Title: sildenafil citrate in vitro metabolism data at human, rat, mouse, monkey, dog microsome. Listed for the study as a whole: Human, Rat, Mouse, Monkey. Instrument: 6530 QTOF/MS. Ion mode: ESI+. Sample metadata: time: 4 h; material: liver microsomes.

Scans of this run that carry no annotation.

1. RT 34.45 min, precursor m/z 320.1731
mz	RelativeIntensity
100.0474	100
107.0842	47
108.0265	19
110.0935	16
123.0800	18
125.0633	18
129.0360	16
133.1066	18
162.0934	20
167.9964	17
193.0987	17
211.1103	18
233.1209	17
273.1469	16

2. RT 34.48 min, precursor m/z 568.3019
mz	RelativeIntensity
100.0483	100
101.0558	9
109.1043	3
113.0638	4
133.1016	8
151.0720	3
171.1275	4
193.0976	2
197.1186	2
243.1106	3
307.2479	3
309.1261	3
312.2987	5
325.1219	3

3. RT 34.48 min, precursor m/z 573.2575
mz	RelativeIntensity
197.0903	1
227.0931	1
237.1420	1
253.1049	2
271.1190	6
325.1291	3
343.1385	35
344.1421	6
429.2188	1
485.1945	2
501.2373	13
502.2437	4
503.2345	2
573.2585	100

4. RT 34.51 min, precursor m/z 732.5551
mz	RelativeIntensity
101.0971	4
109.1005	4
113.0594	3
115.0777	11
116.0718	3
117.0920	100
133.0871	3
147.1156	3
157.1231	4
175.1364	8
184.0654	3
233.1718	4
325.1276	7
505.8025	3

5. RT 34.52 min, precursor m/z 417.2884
mz	RelativeIntensity
105.0713	7
109.1020	9
111.0089	100
112.0111	7
119.0867	12
129.0200	98
139.0038	79
140.0042	10
147.0818	9
149.0281	8
173.1000	6
187.1084	6
199.1453	7
220.0535	8

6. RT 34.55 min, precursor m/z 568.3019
mz	RelativeIntensity
100.0477	100
101.0599	13
105.0732	5
109.0637	3
111.0839	4
113.0589	3
119.0839	2
125.0599	4
181.0995	3
247.1565	3
249.1723	3
269.1855	4
307.2480	2
325.1400	4

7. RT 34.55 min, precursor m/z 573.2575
mz	RelativeIntensity
109.1027	1
119.0868	1
133.0998	1
253.1024	1
271.1171	4
283.2691	1
325.1271	2
343.1387	24
344.1424	4
485.2060	2
501.2333	13
502.2385	6
503.2400	1
573.2563	100

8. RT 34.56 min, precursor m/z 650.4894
mz	RelativeIntensity
109.1028	15
110.1046	5
121.1012	7
123.1166	11
133.0926	14
135.1175	4
137.1315	5
147.1182	4
159.1136	3
161.1350	4
307.2656	100
308.2709	25
309.2820	36
310.2827	9

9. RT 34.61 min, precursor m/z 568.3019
mz	RelativeIntensity
100.0489	100
101.0559	16
105.0662	3
111.1215	3
121.1047	2
123.1186	3
129.0650	2
133.0983	2
143.0663	5
153.0833	2
157.0647	2
255.1556	2
287.1584	4
325.1281	4

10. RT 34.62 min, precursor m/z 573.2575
mz	RelativeIntensity
101.0613	2
107.0866	2
123.0800	1
147.1124	1
253.1048	2
271.1151	2
272.1183	2
325.1235	4
343.1385	33
344.1429	8
485.1991	2
501.2369	16
502.2408	7
573.2575	100

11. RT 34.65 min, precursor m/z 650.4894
mz	RelativeIntensity
105.0732	5
109.1000	16
121.1019	9
123.1178	7
133.0878	11
135.1182	6
137.1355	5
161.0912	5
187.1453	6
307.2657	100
308.2664	29
309.2814	75
310.2882	8
325.1296	8

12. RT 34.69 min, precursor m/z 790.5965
mz	RelativeIntensity
101.0958	6
109.0596	2
109.1002	2
115.0770	15
117.0917	100
118.0947	6
119.0880	2
133.0907	3
157.1219	4
175.1344	12
184.0765	3
191.0092	3
233.1759	2
309.2834	2

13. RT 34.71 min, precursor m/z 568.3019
mz	RelativeIntensity
100.0476	100
101.0594	14
109.1026	4
121.0980	3
122.9731	3
123.1176	3
143.0757	3
171.1374	3
185.0713	3
185.1328	3
197.1321	4
253.1590	3
261.1232	3
367.0900	3

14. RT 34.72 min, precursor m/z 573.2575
mz	RelativeIntensity
107.0864	2
109.0996	2
149.0252	5
253.1163	2
271.1182	4
325.1307	2
343.1370	33
344.1476	4
345.1462	2
385.0997	2
501.2340	16
502.2367	3
503.2461	2
573.2561	100

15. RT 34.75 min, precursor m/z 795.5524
mz	RelativeIntensity
113.0609	1
115.0749	1
123.1126	1
179.0715	1
181.0880	1
191.1416	1
237.1117	1
263.1153	1
345.2036	1
367.3601	1
533.3276	1
598.3257	1
653.3530	1
795.5494	100

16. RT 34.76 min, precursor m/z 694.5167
mz	RelativeIntensity
105.0720	7
109.1007	19
123.0782	7
123.1144	9
133.0862	17
135.1142	6
137.1325	5
163.1481	6
173.1446	4
307.2655	100
308.2683	22
309.2793	60
310.2801	7
311.2941	9

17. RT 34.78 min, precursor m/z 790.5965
mz	RelativeIntensity
100.0501	3
113.0573	3
115.0750	25
116.0776	4
117.0921	100
118.0963	4
133.0878	3
135.1154	2
175.1340	4
217.1212	2
233.1727	6
249.0817	2
325.1261	5
397.9785	2

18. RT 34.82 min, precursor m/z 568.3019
mz	RelativeIntensity
100.0483	100
101.0491	16
107.0831	3
109.1000	6
117.0581	4
133.0858	3
143.0695	5
187.1104	4
200.0866	3
213.1276	3
275.1421	4
305.1698	2
315.1213	3
509.3270	3

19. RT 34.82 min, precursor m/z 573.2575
mz	RelativeIntensity
107.0820	1
109.1025	2
123.0796	1
253.1048	2
271.1156	4
289.1223	1
325.1284	3
343.1388	31
344.1421	6
485.1965	2
501.2369	14
502.2396	3
503.2424	1
573.2575	100

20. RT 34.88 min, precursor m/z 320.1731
mz	RelativeIntensity
100.0486	100
105.0671	57
107.0856	53
109.0990	55
123.0480	34
125.0662	32
135.0804	45
178.0736	35
189.0888	47
190.9961	45
196.0880	53
196.1293	40
243.1179	57
275.0856	35

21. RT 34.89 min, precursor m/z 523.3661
mz	RelativeIntensity
105.0678	11
107.0840	12
109.1000	22
113.0612	16
121.1007	16
133.0992	10
137.1323	9
145.1041	9
171.1119	14
187.1090	28
201.1501	12
311.2995	9
312.3051	15
523.3675	100

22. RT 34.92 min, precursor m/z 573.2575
mz	RelativeIntensity
107.0878	1
109.0996	3
143.0714	1
224.0988	1
271.1195	6
283.2641	2
325.1284	2
343.1386	29
344.1442	6
485.1937	1
486.1955	1
501.2349	15
502.2433	5
573.2573	100

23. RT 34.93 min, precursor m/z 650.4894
mz	RelativeIntensity
107.0853	7
109.1006	12
121.1029	7
123.0774	5
123.1186	11
133.0915	22
135.1164	11
159.1180	7
307.2646	100
308.2695	22
309.2796	69
310.2859	8
311.2914	5
325.1279	5

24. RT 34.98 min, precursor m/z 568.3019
mz	RelativeIntensity
100.0480	100
101.0566	4
109.1030	2
113.0566	3
125.0598	2
125.0990	3
131.0813	2
139.0337	2
143.0738	9
147.0808	2
159.0789	3
187.1112	3
199.1183	3
527.3526	3

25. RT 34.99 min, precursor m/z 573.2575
mz	RelativeIntensity
109.1017	3
111.0801	2
121.0993	2
123.0828	1
193.0902	2
271.1167	5
289.1257	1
325.1313	5
343.1384	30
344.1452	5
485.2012	2
501.2320	16
502.2361	4
573.2568	100

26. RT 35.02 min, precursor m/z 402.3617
mz	RelativeIntensity
105.0677	5
109.0614	4
109.1035	12
121.0996	8
123.0374	5
125.0962	4
143.0837	5
150.0654	4
161.1259	5
169.0976	4
283.2665	100
284.2731	15
285.2626	4
352.1414	6

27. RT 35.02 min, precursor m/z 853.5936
mz	RelativeIntensity
108.0903	1
115.0751	1
124.0755	1
197.0602	1
267.2166	1
293.0632	1
325.1287	2
345.1220	1
375.1844	1
427.2897	1
549.2742	1
563.3505	1
715.5424	1
853.5922	100

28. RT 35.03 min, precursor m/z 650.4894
mz	RelativeIntensity
107.0879	14
109.1008	11
121.0988	9
123.1178	14
133.0888	10
137.1328	10
205.1256	7
215.1280	7
307.2650	70
308.2685	17
309.2824	100
310.2856	15
311.2972	9
353.3460	7

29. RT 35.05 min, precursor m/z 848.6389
mz	RelativeIntensity
101.0961	4
115.0770	17
116.0813	3
117.0922	100
118.0921	4
119.0996	2
127.0610	3
157.1236	5
175.1331	26
199.1314	2
249.1825	3
363.2305	2
475.2481	3
566.7951	3

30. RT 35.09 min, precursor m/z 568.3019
mz	RelativeIntensity
100.0478	100
101.0518	10
107.0843	3
109.0996	5
121.0652	3
129.0715	2
143.0686	3
159.1166	5
161.1308	3
177.0913	3
187.1105	5
220.1085	3
239.1370	3
325.1237	2

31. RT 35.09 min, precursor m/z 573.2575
mz	RelativeIntensity
105.0684	1
109.1027	3
139.0747	1
173.1268	1
195.1143	1
253.1037	3
271.1140	4
325.1301	2
343.1388	27
344.1421	4
485.2111	1
501.2337	14
502.2392	5
573.2571	100

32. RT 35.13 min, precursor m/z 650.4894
mz	RelativeIntensity
107.0865	16
109.0628	6
109.1011	20
111.0767	7
123.1193	13
129.0373	6
133.0952	31
149.1344	6
307.2635	51
308.2729	11
309.2809	100
310.2837	15
325.1281	6
353.3392	13

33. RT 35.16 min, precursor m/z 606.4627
mz	RelativeIntensity
107.0844	9
109.1007	13
121.1006	11
133.0979	15
135.1189	9
147.0683	12
147.1109	9
177.1288	9
267.0013	10
307.2660	52
308.2726	9
309.2819	100
310.2892	11
325.1277	18

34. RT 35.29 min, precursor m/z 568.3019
mz	RelativeIntensity
100.0473	100
101.0543	4
110.1021	4
123.1132	4
131.0848	3
143.0702	6
147.1160	2
161.0931	5
163.0755	3
184.0762	4
187.1123	4
209.1297	3
265.1643	3
279.1705	3

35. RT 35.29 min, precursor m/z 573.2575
mz	RelativeIntensity
123.1161	2
173.1007	1
173.1317	1
251.1440	1
253.1054	2
253.1512	1
271.1154	2
343.1381	25
344.1422	6
345.1486	1
485.2040	2
501.2383	13
502.2375	3
573.2562	100

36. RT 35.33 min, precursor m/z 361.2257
mz	RelativeIntensity
107.0483	4
109.0603	3
109.1057	3
111.0083	100
111.9713	3
112.0100	6
119.0336	5
129.0193	41
130.0257	6
139.0032	30
147.0366	3
147.1190	3
163.1307	3
226.0199	3

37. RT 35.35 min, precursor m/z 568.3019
mz	RelativeIntensity
100.0481	100
101.0516	11
102.0648	2
109.1016	3
113.0675	3
121.1021	3
123.0805	3
123.1156	4
143.0742	6
154.0859	3
187.1128	3
215.1025	3
279.1315	3
325.1203	3

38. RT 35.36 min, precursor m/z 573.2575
mz	RelativeIntensity
107.0870	2
215.1336	2
253.1104	2
271.1162	4
283.2674	3
325.1301	2
343.1390	38
344.1463	7
345.1424	2
485.2090	2
501.2372	12
502.2329	2
503.2485	2
573.2552	100

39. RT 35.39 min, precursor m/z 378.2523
mz	RelativeIntensity
105.0342	4
105.0754	6
109.1007	5
111.0081	100
111.0795	4
119.0823	5
121.0992	3
123.0774	5
129.0198	69
130.0235	7
135.0782	5
139.0018	40
233.1336	3
319.2639	4

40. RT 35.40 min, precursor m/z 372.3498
mz	RelativeIntensity
109.1006	13
117.0721	17
133.0143	12
177.0533	14
178.0794	12
185.1326	11
190.9993	15
250.9614	13
251.9647	14
252.9745	32
253.9569	10
269.9976	14
283.2649	100
284.2709	26

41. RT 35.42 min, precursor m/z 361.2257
mz	RelativeIntensity
101.0233	8
109.0331	8
111.0076	100
112.0106	8
113.0611	8
122.0622	5
129.0175	55
134.0547	5
139.0014	47
140.0006	6
145.0961	5
153.0715	6
249.2459	6
261.1365	6

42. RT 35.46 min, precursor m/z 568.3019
mz	RelativeIntensity
100.0478	100
100.1358	2
101.0493	15
107.0835	3
111.0831	3
113.0602	3
135.1212	4
149.1321	3
184.0710	5
201.0583	2
209.1341	4
211.1171	2
213.1316	2
227.2085	3

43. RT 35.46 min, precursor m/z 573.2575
mz	RelativeIntensity
109.1015	1
195.1154	1
253.1008	3
271.1151	4
272.1177	2
325.1277	3
343.1383	27
344.1433	5
345.1405	1
485.1946	2
501.2325	17
502.2326	5
503.2392	1
573.2572	100

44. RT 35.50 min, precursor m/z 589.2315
mz	RelativeIntensity
102.0623	41
107.0468	41
109.1001	54
121.0646	36
121.1039	41
123.0764	44
171.0483	44
187.1124	40
195.1171	38
209.1290	46
253.1395	37
271.1240	83
325.1281	100
361.1503	42

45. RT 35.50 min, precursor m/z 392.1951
mz	RelativeIntensity
100.0498	26
102.8534	14
107.0841	13
109.0996	15
119.0846	13
121.0258	18
121.1020	15
131.0889	13
149.0259	100
150.0273	94
177.1555	12
200.0790	21
204.1024	12
215.0727	14

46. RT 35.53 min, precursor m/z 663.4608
mz	RelativeIntensity
121.1026	11
305.2462	8
309.2838	13
311.3013	19
323.2665	59
325.1315	18
327.0779	23
383.1468	24
439.2048	49
440.2057	7
495.2696	100
496.2719	29
551.3303	8
552.3323	7

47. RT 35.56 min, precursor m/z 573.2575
mz	RelativeIntensity
107.0865	1
109.1021	2
135.1147	2
221.1370	1
253.1012	1
271.1179	5
283.2607	1
325.1263	2
343.1385	32
344.1411	5
485.2076	1
501.2354	14
502.2390	4
573.2562	100

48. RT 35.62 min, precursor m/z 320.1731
mz	RelativeIntensity
100.0467	100
107.0565	10
119.0880	19
133.1007	19
141.0781	11
145.0969	19
147.0151	13
149.1122	16
150.0254	20
180.9715	16
192.1004	13
195.0796	15
206.1048	11
218.1964	15

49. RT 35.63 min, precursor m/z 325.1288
mz	RelativeIntensity
109.1006	64
110.0682	43
126.9675	82
133.1003	40
136.0799	60
139.9156	47
156.9984	52
159.1068	43
167.0569	50
171.8652	62
186.2202	100
186.9745	55
206.1157	49
208.0880	41

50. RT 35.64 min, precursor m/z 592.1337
mz	RelativeIntensity
169.0623	10
231.0219	13
251.0453	8
299.0460	9
325.0639	9
325.1244	17
405.0367	9
419.1046	29
481.0618	41
482.0697	8
499.0703	10
575.1066	100
576.1108	52
577.1100	12

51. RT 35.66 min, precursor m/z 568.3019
mz	RelativeIntensity
100.0484	100
101.0514	8
105.0721	2
109.1015	8
123.1164	4
147.1137	3
163.1489	2
173.0941	2
179.0925	2
187.1173	4
193.0973	2
207.0670	2
227.2012	28
228.1986	3

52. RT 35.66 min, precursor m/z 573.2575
mz	RelativeIntensity
135.1143	1
147.0781	1
159.1189	2
223.1086	1
253.1110	2
271.1153	3
289.1285	2
343.1395	29
344.1432	5
429.2098	2
485.2095	3
501.2327	13
502.2351	4
573.2569	100

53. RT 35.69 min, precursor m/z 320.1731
mz	RelativeIntensity
100.0472	100
105.0683	15
107.0403	22
111.0783	21
121.0688	15
125.0592	30
137.0848	12
139.9146	23
145.0983	31
152.0180	18
171.0660	11
172.0677	16
200.1490	12
221.1422	17

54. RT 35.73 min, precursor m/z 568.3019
mz	RelativeIntensity
100.0486	100
101.0510	18
107.0861	4
121.0998	5
135.1158	3
143.0771	7
159.1126	4
171.0995	3
181.1046	4
187.1480	3
189.0885	3
227.2004	9
303.0965	2
325.1288	3

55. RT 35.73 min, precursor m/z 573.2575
mz	RelativeIntensity
109.0983	2
111.1162	2
253.1077	2
271.1161	5
283.2679	2
325.1284	2
343.1380	27
344.1420	6
413.1857	1
485.2043	2
501.2338	15
502.2375	4
503.2355	1
573.2568	100

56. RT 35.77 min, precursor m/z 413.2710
mz	RelativeIntensity
105.0706	84
107.0851	31
119.0849	33
121.1061	100
124.0796	31
135.0858	27
179.0750	33
185.0952	33
187.1093	39
213.1598	29
221.1458	24
234.1397	28
239.1336	24
293.1302	33

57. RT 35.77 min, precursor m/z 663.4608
mz	RelativeIntensity
109.1012	8
117.0900	18
133.0941	7
309.2837	11
311.2972	20
323.2828	14
325.1294	8
327.0749	16
383.1410	46
439.2052	62
440.2014	22
495.2673	100
496.2722	33
497.2802	8

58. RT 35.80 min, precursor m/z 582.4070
mz	RelativeIntensity
103.0732	9
109.1003	15
113.0594	5
115.0771	7
131.0842	12
133.0943	7
173.1340	100
174.1391	18
185.1331	16
197.1287	6
293.1922	6
325.1328	15
327.2336	19
328.2348	15

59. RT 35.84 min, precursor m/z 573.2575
mz	RelativeIntensity
107.0829	1
109.0996	2
110.0543	1
131.0873	1
171.1182	2
253.1043	3
271.1182	6
325.1215	2
343.1388	29
344.1442	4
345.1367	1
501.2354	14
502.2401	4
573.2568	100

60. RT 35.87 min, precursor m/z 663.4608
mz	RelativeIntensity
115.0736	11
117.0893	18
121.1024	12
283.2683	16
309.2809	10
311.2982	13
325.1280	19
327.0829	26
383.1421	39
439.2063	79
440.2112	24
495.2685	100
496.2711	46
551.3408	19
